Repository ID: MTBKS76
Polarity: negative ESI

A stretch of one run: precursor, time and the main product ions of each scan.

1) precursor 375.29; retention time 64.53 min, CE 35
mz[193.91]=0.129; mz[215.22]=0.081; mz[233.19]=0.131; mz[239.02]=0.143; mz[247.10]=0.102; mz[281.77]=0.095; mz[286.20]=0.061; mz[290.79]=0.097; mz[307.00]=0.234; mz[307.87]=0.081; mz[308.79]=0.093; mz[311.01]=0.167; mz[316.75]=0.208; mz[317.78]=0.116; mz[328.78]=1.000; mz[329.76]=0.371; mz[330.83]=0.675; mz[331.82]=0.661; mz[333.15]=0.189; mz[337.35]=0.040; mz[355.10]=0.201; mz[356.31]=0.333; mz[357.08]=0.110; mz[358.08]=0.083; mz[359.02]=0.297; mz[375.14]=0.331

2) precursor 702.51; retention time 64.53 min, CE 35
mz[255.21]=0.245; mz[256.34]=0.041; mz[267.21]=1.000; mz[268.23]=0.124; mz[452.15]=0.146; mz[655.11]=0.044; mz[683.49]=0.042; mz[684.44]=0.058; mz[685.59]=0.058

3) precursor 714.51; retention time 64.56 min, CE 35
mz[255.21]=0.477; mz[256.27]=0.070; mz[277.14]=0.436; mz[278.40]=0.105; mz[279.21]=1.000; mz[280.30]=0.169; mz[452.16]=0.270; mz[453.22]=0.073

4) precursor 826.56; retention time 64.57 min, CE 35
mz[764.28]=0.115; mz[765.73]=0.176; mz[766.37]=1.000; mz[767.34]=0.368

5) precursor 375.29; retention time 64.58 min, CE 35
mz[148.98]=0.075; mz[231.06]=0.095; mz[245.96]=0.055; mz[284.80]=0.229; mz[288.87]=0.081; mz[290.72]=0.209; mz[304.85]=0.102; mz[305.79]=0.325; mz[307.02]=0.235; mz[328.79]=1.000; mz[329.77]=0.486; mz[330.81]=0.979; mz[331.84]=0.170; mz[335.41]=0.089; mz[337.24]=0.119; mz[346.73]=0.094; mz[347.81]=0.459; mz[357.02]=0.121; mz[358.26]=0.315; mz[358.93]=0.054; mz[372.12]=0.087; mz[373.29]=0.115; mz[375.25]=0.087

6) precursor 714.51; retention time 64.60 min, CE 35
mz[255.20]=0.347; mz[256.15]=0.048; mz[277.19]=0.397; mz[278.24]=0.078; mz[279.20]=1.000; mz[280.30]=0.147; mz[452.15]=0.218

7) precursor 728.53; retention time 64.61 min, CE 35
mz[267.11]=1.000; mz[268.23]=0.198; mz[281.16]=0.466; mz[282.16]=0.077; mz[295.28]=0.058; mz[478.22]=0.139; mz[479.30]=0.053; mz[659.18]=0.208; mz[660.31]=0.091; mz[709.61]=0.074

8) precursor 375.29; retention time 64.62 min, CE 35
mz[195.17]=0.041; mz[239.85]=0.080; mz[259.15]=0.051; mz[268.39]=0.113; mz[277.02]=0.077; mz[289.03]=0.041; mz[289.81]=0.049; mz[291.21]=0.081; mz[295.32]=0.066; mz[305.94]=0.071; mz[307.71]=0.055; mz[308.35]=0.076; mz[316.81]=0.052; mz[327.17]=0.041; mz[328.74]=0.183; mz[329.84]=0.433; mz[330.62]=1.000; mz[331.85]=0.222; mz[332.76]=0.052; mz[333.94]=0.100; mz[347.25]=0.055; mz[355.08]=0.122; mz[356.01]=0.112; mz[357.20]=0.072; mz[357.94]=0.045; mz[359.22]=0.140; mz[369.40]=0.084; mz[375.36]=0.080

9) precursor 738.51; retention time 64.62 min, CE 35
mz[279.17]=1.000; mz[280.10]=0.188; mz[476.29]=0.127

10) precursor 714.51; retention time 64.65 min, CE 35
mz[255.15]=0.404; mz[256.11]=0.051; mz[277.23]=0.356; mz[278.40]=0.153; mz[279.17]=1.000; mz[280.15]=0.165; mz[452.23]=0.260; mz[453.32]=0.053

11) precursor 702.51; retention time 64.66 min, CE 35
mz[255.17]=0.410; mz[256.25]=0.043; mz[267.19]=1.000; mz[268.18]=0.134; mz[452.21]=0.153; mz[685.56]=0.054

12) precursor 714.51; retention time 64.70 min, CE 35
mz[255.15]=0.413; mz[256.19]=0.060; mz[277.23]=0.384; mz[278.46]=0.088; mz[279.20]=1.000; mz[280.23]=0.139; mz[452.16]=0.218; mz[453.16]=0.044; mz[459.25]=0.043
